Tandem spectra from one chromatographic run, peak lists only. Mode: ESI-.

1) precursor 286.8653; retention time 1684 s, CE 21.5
peaks = [(112.984, 1371), (160.888, 1174), (254.875, 9999)]

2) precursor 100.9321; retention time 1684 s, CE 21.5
peaks = [(99.924, 2842), (100.924, 4196), (100.932, 9999), (100.944, 3237)]

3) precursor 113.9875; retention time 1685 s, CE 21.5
peaks = [(57.033, 332), (59.049, 579), (68.994, 9999), (69.998, 8583), (97.930, 607), (113.988, 2182)]

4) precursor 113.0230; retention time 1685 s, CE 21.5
peaks = [(59.049, 204), (68.994, 9999)]

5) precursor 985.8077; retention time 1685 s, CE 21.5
peaks = [(115.134, 8769), (136.102, 9916), (164.003, 8588), (729.659, 9999)]

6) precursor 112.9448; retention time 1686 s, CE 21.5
peaks = [(68.994, 9999)]

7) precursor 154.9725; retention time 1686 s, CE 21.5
peaks = [(58.990, 1105), (60.986, 2544), (68.994, 1637), (112.984, 9999), (154.973, 246)]

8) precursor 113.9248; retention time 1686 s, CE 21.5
peaks = [(59.049, 451), (68.994, 9999), (69.998, 9735), (97.930, 314), (113.925, 3476)]

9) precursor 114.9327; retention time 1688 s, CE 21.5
peaks = [(57.033, 317), (68.994, 5693), (97.930, 955), (99.924, 3835), (101.871, 310), (114.933, 9999)]

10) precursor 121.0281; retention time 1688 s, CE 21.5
peaks = [(70.059, 1850), (70.064, 1338), (75.067, 390), (121.028, 9999)]

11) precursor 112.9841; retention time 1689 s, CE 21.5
peaks = [(68.994, 9999), (112.984, 1062)]

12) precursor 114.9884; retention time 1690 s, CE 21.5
peaks = [(68.994, 8242), (69.998, 456), (97.930, 1902), (99.924, 9999), (114.989, 878)]

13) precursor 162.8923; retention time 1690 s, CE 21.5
peaks = [(54.957, 255), (101.923, 704), (118.923, 325), (118.991, 897), (119.049, 289), (162.892, 9999)]

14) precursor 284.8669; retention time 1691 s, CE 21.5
peaks = [(77.879, 209), (89.109, 217), (112.984, 1604), (129.982, 228), (158.889, 1054), (171.811, 225), (247.811, 274), (252.877, 9999), (282.912, 257), (284.866, 336)]

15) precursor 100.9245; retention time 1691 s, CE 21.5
peaks = [(67.038, 280), (100.924, 9999)]

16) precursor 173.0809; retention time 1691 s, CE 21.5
peaks = [(59.012, 1017), (78.953, 653), (111.080, 6059), (112.984, 656), (129.878, 2385), (173.081, 9999)]

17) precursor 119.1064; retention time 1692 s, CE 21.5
peaks = [(61.987, 4065), (100.924, 9999), (101.923, 4828)]

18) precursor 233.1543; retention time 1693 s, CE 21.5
peaks = [(64.074, 158), (72.102, 163), (78.924, 152), (95.074, 163), (112.984, 409), (138.999, 1210), (188.941, 492), (201.941, 391), (227.080, 190), (233.154, 9999)]

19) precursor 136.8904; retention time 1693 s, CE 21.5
peaks = [(93.033, 1326), (93.038, 225), (93.044, 560), (108.898, 231), (121.888, 238), (136.890, 9999)]

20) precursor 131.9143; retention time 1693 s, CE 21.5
peaks = [(55.083, 243), (99.924, 1149), (100.932, 579), (115.919, 9999)]

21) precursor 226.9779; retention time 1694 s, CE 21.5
peaks = [(68.994, 801), (112.984, 9999)]

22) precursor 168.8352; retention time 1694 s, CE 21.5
peaks = [(71.049, 865), (81.028, 443), (125.096, 8759), (168.835, 9999)]

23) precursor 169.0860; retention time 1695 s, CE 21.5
peaks = [(71.049, 705), (78.940, 536), (97.064, 511), (125.096, 9999), (134.863, 881), (138.877, 532), (169.086, 4010)]

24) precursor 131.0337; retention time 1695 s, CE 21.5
peaks = [(52.899, 1905), (85.064, 4487), (87.044, 8222), (99.924, 6581), (113.925, 9999), (114.087, 1808), (131.034, 4633)]

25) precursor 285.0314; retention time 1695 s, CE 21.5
peaks = [(80.961, 224), (112.984, 2201), (142.829, 207), (158.889, 967), (252.877, 9999), (260.223, 234)]

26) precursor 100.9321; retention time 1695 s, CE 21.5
peaks = [(99.924, 2983), (100.924, 4179), (100.932, 9999), (100.944, 3313)]

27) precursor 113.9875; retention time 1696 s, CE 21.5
peaks = [(57.033, 258), (59.049, 414), (68.994, 9999), (69.998, 9106), (97.930, 796), (113.988, 1743)]

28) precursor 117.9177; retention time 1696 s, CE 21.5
peaks = [(66.913, 335), (94.929, 277), (99.924, 9999), (100.924, 1472), (101.923, 374), (117.918, 2857)]

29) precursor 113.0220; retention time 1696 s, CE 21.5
peaks = [(68.994, 9999)]

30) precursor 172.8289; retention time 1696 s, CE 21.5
peaks = [(59.012, 628), (76.957, 558), (78.953, 746), (111.080, 4223), (112.984, 990), (128.880, 704), (129.090, 538), (129.878, 511), (157.951, 424), (172.830, 9999)]

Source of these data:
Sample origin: Solanum lycopersicum
MS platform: Thermo Q Exactive Plus Orbitrap
Preparation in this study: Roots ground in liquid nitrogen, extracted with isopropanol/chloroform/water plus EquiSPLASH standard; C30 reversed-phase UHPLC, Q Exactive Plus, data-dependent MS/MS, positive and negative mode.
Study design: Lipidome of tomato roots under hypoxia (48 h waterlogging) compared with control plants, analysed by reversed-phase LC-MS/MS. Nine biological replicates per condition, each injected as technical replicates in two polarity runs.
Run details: treatment: hypoxia (48 h waterlogging); extract: isopropanol/chloroform/methanol lipid extraction; material: roots; strain: Moneymaker; method: C30 reversed phase, negative mode
Project: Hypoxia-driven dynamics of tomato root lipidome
